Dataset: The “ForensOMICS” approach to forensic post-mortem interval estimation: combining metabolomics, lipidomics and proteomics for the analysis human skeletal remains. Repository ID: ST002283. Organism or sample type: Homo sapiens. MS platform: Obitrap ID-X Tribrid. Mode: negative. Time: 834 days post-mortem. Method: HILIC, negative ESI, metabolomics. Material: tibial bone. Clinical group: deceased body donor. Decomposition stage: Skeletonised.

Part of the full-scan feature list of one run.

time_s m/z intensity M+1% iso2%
166 675.388 7.4e4 48 -
166 988.986 6.2e4 - -
166 521.080 5.8e4 - -
166 984.635 5.2e4 54 -
166 807.152 4.8e4 - -
166 438.287 4.4e4 - -
166 606.322 3.7e4 - -
166 626.448 3.4e4 - -
167 791.551 1.8e5 - -
167 543.366 1.6e5 36 26
167 679.463 1.6e5 49 -
167 439.377 1.3e5 25 -
167 548.311 9.2e4 - -
167 648.369 8.0e4 - -
167 458.314 7.8e4 41 57
167 657.434 7.6e4 - -
167 473.304 7.1e4 - -
167 476.277 6.0e4 - -
167 567.460 5.8e4 - -
167 1067.012 5.2e4 - -
167 395.242 5.1e4 - -
167 769.522 4.9e4 62 -
167 422.337 4.4e4 - -
167 655.439 4.3e4 - -
167 905.531 4.2e4 - -
167 569.363 4.2e4 - -
167 430.331 4.0e4 - -
167 392.256 3.9e4 - -
167 1010.582 3.8e4 - -
167 607.324 3.5e4 - -
167 439.282 1.8e5 - -
167 609.491 1.6e5 23 -
167 993.590 9.8e4 74 -
167 595.491 8.7e4 49 -
167 547.435 8.3e4 40 -
167 477.303 8.2e4 42 -
167 452.861 8.0e4 - -
167 638.449 7.7e4 59 -
167 582.472 6.9e4 58 -
167 384.873 6.9e4 - -
167 540.364 6.8e4 42 -
167 508.392 6.7e4 - -
167 551.466 6.5e4 - -
167 590.445 6.2e4 - -
167 524.368 6.0e4 - -
167 456.343 5.9e4 - -
167 499.295 5.6e4 - -
167 618.351 5.6e4 - -
167 417.858 5.6e4 - -
167 398.289 5.1e4 - -
167 707.507 4.9e4 - -
167 471.299 4.9e4 - -
167 451.377 4.5e4 - -
167 875.527 4.1e4 - -
167 1113.017 3.9e4 - -
167 559.305 3.9e4 - -
167 876.531 3.8e4 - -
167 793.112 3.4e4 - -
168 701.592 7.5e4 - -
168 468.895 4.2e4 - -
168 402.284 4.1e4 - -
168 689.392 3.7e4 - -
168 849.592 3.6e4 - -
168 428.300 3.4e4 - -
168 514.891 1.8e5 - -
168 483.300 1.2e5 41 -
168 752.496 1.2e5 - -
168 477.156 1.2e5 - -
168 568.360 1.0e5 - -
168 439.352 7.8e4 - -
168 588.836 7.1e4 - -
168 609.421 5.2e4 - -
168 659.545 5.2e4 - -
168 656.823 5.0e4 - -
168 651.356 4.6e4 - -
168 459.195 4.4e4 - -
168 369.185 4.3e4 - -
168 519.369 4.1e4 - -
168 396.846 4.0e4 - -
168 669.264 3.7e4 - -
169 450.332 1.9e5 27 -
169 594.393 1.5e5 55 -
169 491.318 1.5e5 37 -
169 797.575 1.3e5 71 20
169 533.290 1.2e5 36 -
169 549.417 8.9e4 - -
169 551.379 8.5e4 - -
169 520.848 8.0e4 - -
169 381.336 7.9e4 - -
169 467.409 6.8e4 - -
169 485.290 6.6e4 - -
169 525.450 6.4e4 - -
169 859.533 6.3e4 - -
169 471.157 6.0e4 - -
169 353.305 6.0e4 - -
169 436.352 5.5e4 - -
169 601.278 5.1e4 - -
169 656.883 5.0e4 - -
169 650.353 4.9e4 - -
169 664.464 4.5e4 - -
169 477.342 4.3e4 - -
169 650.866 4.3e4 - -
169 525.311 3.9e4 - -
169 375.209 3.7e4 - -
169 500.438 3.4e4 - -
170 509.329 1.9e5 37 -
170 577.395 1.8e5 35 -
170 527.288 1.5e5 38 -
170 455.248 1.3e5 22 -
170 526.865 1.3e5 - -
170 570.337 1.1e5 41 51
170 527.466 1.1e5 - -
170 755.529 1.0e5 40 -
170 591.388 9.6e4 - -
170 404.290 9.1e4 - -
170 979.551 8.9e4 67 -
170 650.448 8.6e4 - -
170 637.453 7.8e4 - -
170 778.512 7.6e4 - -
170 815.513 7.6e4 - -
170 809.589 7.4e4 - -
170 611.437 7.0e4 - -
170 475.156 6.8e4 - -
170 678.478 6.5e4 - -
170 779.515 6.5e4 - -
170 657.138 6.2e4 - -
170 375.256 6.1e4 - -
170 573.450 6.0e4 - -
170 561.378 5.9e4 52 -
170 662.839 5.6e4 - -
170 423.144 5.6e4 - -
170 725.126 5.4e4 - -
170 476.378 5.2e4 - -
170 644.381 4.5e4 - -
170 737.516 4.5e4 - -
170 607.382 4.5e4 - -
170 613.392 4.2e4 - -
170 463.377 4.1e4 - -
170 555.408 4.1e4 - -
170 586.358 3.6e4 - -
170 455.305 3.4e4 - -
170 521.164 3.4e4 - -
170 652.463 2.0e5 63 -
170 587.451 1.6e5 50 32
170 353.162 1.3e5 18 23
170 440.283 1.2e5 - -
170 763.574 9.6e4 73 -
170 471.379 8.5e4 - -
170 477.323 8.4e4 - -
170 528.346 6.8e4 - -
170 504.342 6.7e4 - -
170 533.405 6.4e4 - -
170 549.450 5.8e4 - -
170 1125.624 5.7e4 88 -
170 476.157 5.5e4 - -
170 616.460 5.3e4 - -
170 463.325 5.1e4 - -
170 559.482 5.0e4 - -
170 373.239 4.9e4 - -
170 607.457 4.8e4 - -
170 533.453 4.0e4 - -
170 615.500 4.0e4 - -
170 702.594 3.9e4 - -
170 563.268 3.8e4 - -
171 494.358 1.7e5 26 -
171 458.878 1.4e5 - -
171 511.174 1.3e5 41 -
171 513.377 1.2e5 - -
171 397.331 1.0e5 - -
171 751.530 8.6e4 43 -
171 397.087 8.4e4 - -
171 683.420 8.3e4 65 -
171 575.432 7.3e4 - -
171 501.310 6.8e4 41 -
171 537.378 6.4e4 50 -
171 479.158 5.6e4 - -
171 396.204 5.4e4 - -
171 441.332 4.9e4 - -
171 783.508 4.0e4 - -
171 670.431 3.8e4 - -
171 547.311 3.5e4 - -
171 440.887 3.5e4 - -
171 465.169 3.4e4 - -
171 580.529 1.6e5 40 -
171 588.895 1.5e5 - -
171 1005.567 1.3e5 63 -
171 475.375 1.2e5 - -
171 582.878 8.9e4 - -
171 594.852 8.6e4 - -
171 422.111 8.5e4 - -
171 474.156 8.5e4 - -
171 497.279 7.8e4 44 -
171 749.515 7.6e4 - -
171 481.284 6.7e4 - -
171 536.197 6.3e4 - -
171 441.280 5.8e4 - -
171 359.261 5.3e4 - -
171 362.939 5.1e4 - -
171 622.504 5.0e4 - -
171 589.151 4.9e4 - -
171 507.320 4.8e4 - -
171 627.421 4.3e4 - -
171 374.290 4.2e4 - -
171 592.393 3.9e4 - -
171 370.274 3.5e4 - -
171 718.364 3.4e4 - -
172 641.373 1.3e5 - -
172 489.320 8.8e4 31 -
172 411.269 8.1e4 - -
172 521.405 7.3e4 - -
172 475.325 7.3e4 - -
172 472.329 6.7e4 - -
172 383.351 6.5e4 - -
172 447.299 5.9e4 - -
172 862.598 5.8e4 70 -
172 860.583 5.5e4 - -
172 528.470 4.8e4 - -
172 546.312 4.6e4 - -
172 368.258 4.3e4 - -
172 721.523 4.0e4 - -
172 532.822 3.9e4 - -
172 431.191 3.5e4 - -
173 390.890 1.5e5 - -
173 730.437 1.3e5 63 35
173 683.450 1.0e5 36 40
173 604.459 8.1e4 - -
173 805.619 7.5e4 74 -
173 642.433 5.7e4 - -
173 460.328 5.1e4 - -
173 713.473 3.9e4 - -
173 489.371 3.6e4 - -
173 620.409 3.4e4 - -
173 557.382 1.6e5 38 24
173 998.651 1.3e5 59 -
173 483.326 1.2e5 42 -
173 584.401 1.1e5 - -
173 600.374 9.1e4 - -
173 728.610 6.6e4 - -
173 532.280 6.5e4 - -
173 671.450 6.4e4 - -
173 569.381 6.1e4 - -
173 1023.577 5.8e4 56 -
173 596.400 5.4e4 - -
173 793.523 5.1e4 - -
173 578.513 4.8e4 - -
173 766.510 4.6e4 - -
173 361.124 4.1e4 - -
173 669.454 4.1e4 - -
173 409.289 3.9e4 - -
173 400.146 3.8e4 - -
173 400.907 3.6e4 - -
173 414.321 3.6e4 - -
174 1051.677 7.2e4 54 40
174 493.153 4.5e4 - -
174 796.541 3.8e4 - -
174 1104.969 3.7e4 - -
174 482.331 8.5e4 - -
174 578.485 6.2e4 - -
174 361.269 4.9e4 - -
175 563.502 1.6e5 41 -
175 356.258 1.3e5 - -
175 573.061 1.2e5 36 34
175 727.607 8.0e4 - -
175 366.279 7.0e4 - -
175 773.485 6.5e4 - -
175 688.389 5.3e4 - -
175 685.560 4.1e4 - -
175 495.151 3.7e4 - -
175 547.179 3.6e4 - -
176 495.300 1.7e5 48 -
176 370.295 1.3e5 22 -
176 606.438 1.2e5 62 -
176 797.526 8.8e4 62 -
176 571.064 6.9e4 - -
176 590.279 5.7e4 28 -
176 385.305 5.7e4 - -
176 606.322 5.7e4 - -
176 494.151 5.0e4 - -
176 583.213 4.9e4 - -
176 812.542 4.8e4 - -
176 838.587 4.7e4 - -
176 686.426 4.7e4 - -
176 362.263 3.8e4 - -
176 499.349 3.6e4 - -
176 499.331 3.6e4 - -
176 605.403 3.5e4 - -
176 567.086 3.4e4 - -
176 496.374 2.0e5 32 -
176 577.481 1.4e5 - -
176 811.571 1.3e5 46 43
176 513.364 1.2e5 24 -
176 486.345 9.5e4 - -
176 487.344 6.8e4 - -
176 772.483 6.8e4 - -
176 438.287 6.2e4 - -
176 642.376 5.8e4 38 -
176 369.084 5.2e4 - -
176 379.178 4.8e4 - -
176 598.417 4.8e4 - -
176 558.295 4.3e4 - -
176 417.336 4.1e4 - -
176 557.419 3.9e4 - -
176 625.260 3.8e4 - -
176 417.285 3.5e4 - -
177 360.266 8.9e4 - -
177 488.343 6.3e4 37 -
177 615.166 4.3e4 - -
177 452.409 3.8e4 - -
177 541.373 3.8e4 - -
177 577.445 1.9e5 38 -
177 697.465 7.4e4 - -
177 512.430 7.1e4 42 -
177 581.426 6.6e4 46 -
177 453.347 5.9e4 - -
177 935.575 4.3e4 65 -
177 531.370 3.8e4 - -
178 387.201 8.2e4 18 -
178 407.351 4.4e4 - -
178 670.465 3.6e4 - -
178 571.397 3.5e4 - -
178 610.350 3.5e4 - -
179 416.282 9.8e4 - -
179 836.572 4.9e4 - -
179 751.141 3.5e4 - -
179 382.273 3.6e4 - -
180 491.317 7.5e4 28 -
180 1123.807 5.3e4 67 -
180 653.448 3.9e4 - -
180 645.128 4.7e4 54 68
181 377.163 1.3e5 26 15
181 489.310 4.0e4 - -
181 537.378 1.4e5 38 -
181 1065.694 9.6e4 67 25
181 809.554 8.8e4 67 -
181 645.298 4.1e4 - -
181 1179.670 4.1e4 - -
181 467.336 4.0e4 42 -
181 1055.667 3.7e4 70 47
182 478.363 4.9e4 - -
182 440.887 3.4e4 - -
183 501.310 1.1e5 32 -
183 465.357 6.7e4 42 -
183 827.584 6.6e4 44 -
183 558.385 5.1e4 - -
183 385.331 4.8e4 40 -
183 1082.684 4.7e4 54 -
184 419.351 1.3e5 30 -
184 949.588 8.3e4 57 33
184 811.543 7.0e4 - -
184 521.405 6.4e4 40 -
184 933.559 4.5e4 - -
184 584.401 4.4e4 45 -
184 681.387 4.4e4 - -
184 903.599 3.8e4 62 -
184 625.450 3.4e4 - -
184 730.328 5.2e4 52 -
185 825.582 1.4e5 52 -
185 557.382 1.2e5 - -
185 510.389 1.1e5 45 -
185 483.300 9.6e4 39 -
185 527.379 8.9e4 25 -
185 624.366 6.6e4 65 -
185 783.538 6.0e4 50 40
185 852.603 5.8e4 69 -
185 993.568 5.2e4 - -
185 635.405 4.8e4 42 -
185 517.299 4.5e4 - -
186 530.368 6.8e4 - -
186 495.367 5.2e4 - -
186 500.360 5.2e4 - -
186 726.384 4.8e4 - -
186 997.574 4.7e4 63 54
186 397.367 4.6e4 - -
186 824.572 9.0e4 - -
186 772.374 6.9e4 69 33
186 948.577 6.3e4 - -
187 685.463 5.2e4 - -
187 994.578 4.4e4 62 -
187 805.173 4.2e4 78 61
187 881.171 3.7e4 77 -
187 527.326 3.4e4 55 -
187 655.419 6.8e4 40 -
187 781.440 5.1e4 55 -
187 627.446 3.7e4 - -
188 667.463 1.7e5 47 8
188 834.601 1.6e5 - -
188 823.569 1.3e5 - -
188 547.256 9.0e4 - -
188 967.567 5.7e4 51 40
188 850.588 5.3e4 58 -
188 977.595 4.8e4 79 -
188 537.228 4.1e4 - -
188 523.300 3.7e4 - -
188 519.404 3.7e4 - -
189 369.299 2.0e5 22 -
189 493.334 9.8e4 33 -
189 507.440 9.4e4 38 -
189 947.575 9.2e4 - -
189 657.433 8.8e4 38 35
189 499.295 4.0e4 - -
